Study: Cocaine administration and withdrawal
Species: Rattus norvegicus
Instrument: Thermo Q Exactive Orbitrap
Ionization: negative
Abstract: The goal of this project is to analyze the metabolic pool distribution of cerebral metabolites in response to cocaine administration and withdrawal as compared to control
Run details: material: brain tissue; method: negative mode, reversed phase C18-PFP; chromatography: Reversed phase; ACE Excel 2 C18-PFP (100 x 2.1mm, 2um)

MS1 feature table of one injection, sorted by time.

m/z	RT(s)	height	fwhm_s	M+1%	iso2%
867.9	44	6.5e3	3	-	-
598.3	44	6.4e3	3	-	-
878.2	44	5.7e3	3	-	-
618.0	45	2.6e4	2	46	-
355.2	45	2.4e4	3	-	-
959.9	45	2.3e4	2	60	16
883.1	45	2.3e4	2	-	-
818.0	45	2.0e4	2	21	-
697.1	45	1.9e4	2	34	-
262.7	45	1.8e4	4	-	-
992.2	45	1.7e4	3	53	-
309.0	45	1.6e4	2	-	-
608.9	45	1.6e4	3	-	-
412.1	45	1.2e4	2	-	-
973.9	45	8.1e3	4	-	-
206.1	45	8.0e3	3	-	-
710.0	45	6.7e3	2	-	-
837.5	45	6.2e3	3	-	-
645.1	45	6.1e3	3	-	-
805.1	45	6.0e3	3	-	-
767.0	45	5.8e3	3	69	-
354.2	45	2.5e4	3	-	-
721.0	45	1.5e4	2	-	-
702.1	45	1.2e4	3	45	-
471.1	45	1.0e4	2	-	-
800.1	45	9.4e3	2	-	-
423.2	45	9.4e3	3	-	-
828.9	45	7.3e3	2	-	-
707.1	45	6.3e3	2	-	-
129.0	46	4.4e4	2	-	-
207.8	46	4.3e4	3	10	-
353.2	46	1.2e4	3	-	-
220.1	46	1.1e4	3	-	-
529.2	46	7.1e3	2	-	-
664.8	46	6.5e3	3	-	-
623.1	46	6.1e3	3	47	-
291.1	46	5.8e3	2	-	-
845.0	46	2.7e4	2	-	-
362.1	46	2.0e4	2	-	-
365.1	46	1.6e4	4	-	-
605.2	46	7.6e3	4	-	-
347.0	47	4.2e4	2	11	5
485.0	47	1.7e4	2	36	-
159.1	47	1.3e4	2	-	-
225.2	47	1.3e4	3	-	-
97.0	47	8.5e3	15	-	-
380.1	47	5.5e3	1	-	-
174.1	47	4.2e4	2	9	-
606.0	47	3.4e4	2	-	-
233.1	47	1.4e4	3	-	-
144.1	47	2.6e4	2	-	-
658.1	47	2.5e4	6	27	11
648.0	47	1.3e4	2	57	-
264.1	47	8.0e3	5	-	-
538.2	47	7.9e3	4	-	-
502.3	48	3.6e4	3	-	-
188.1	48	1.5e4	4	-	-
278.2	48	1.5e4	2	-	-
527.0	48	9.7e3	2	-	-
448.2	48	8.4e3	2	-	-
242.2	48	6.9e3	4	-	-
419.9	48	5.9e3	2	-	-
374.1	48	5.7e3	2	-	-
408.0	48	3.6e4	2	23	6
160.1	48	3.0e4	2	-	-
299.1	48	2.7e4	2	22	-
414.1	48	2.0e4	2	22	-
251.2	48	1.2e4	2	-	-
259.1	48	1.1e4	2	-	-
469.2	48	1.0e4	2	-	-
196.1	48	9.5e3	2	-	-
305.1	48	9.5e3	2	-	-
351.1	48	9.1e3	3	-	-
367.1	48	7.7e3	6	-	-
706.0	48	7.2e3	3	-	-
366.1	48	6.9e3	3	-	-
470.2	48	6.4e3	2	-	-
274.2	48	6.1e3	3	-	-
756.8	49	2.5e4	3	-	-
239.1	49	8.6e3	5	-	-
441.1	49	8.5e3	2	-	-
216.1	49	7.3e3	4	-	-
217.2	49	6.9e3	3	-	-
435.2	49	6.8e3	2	-	-
471.0	49	6.0e3	3	-	-
187.1	49	1.2e4	5	-	-
691.2	49	6.6e3	3	49	-
335.2	50	2.2e4	3	23	-
85.0	50	6.9e3	2	-	-
484.4	50	6.2e3	5	-	-
256.2	50	2.0e4	3	-	-
839.2	50	1.1e4	2	-	-
771.1	50	1.0e4	4	17	21
396.1	50	8.2e3	2	26	-
130.1	50	7.3e3	4	-	-
132.1	50	7.0e3	3	-	-
146.0	50	6.0e3	3	-	-
549.0	51	3.7e4	3	26	-
383.2	51	1.7e4	4	37	-
201.2	51	8.3e3	2	-	-
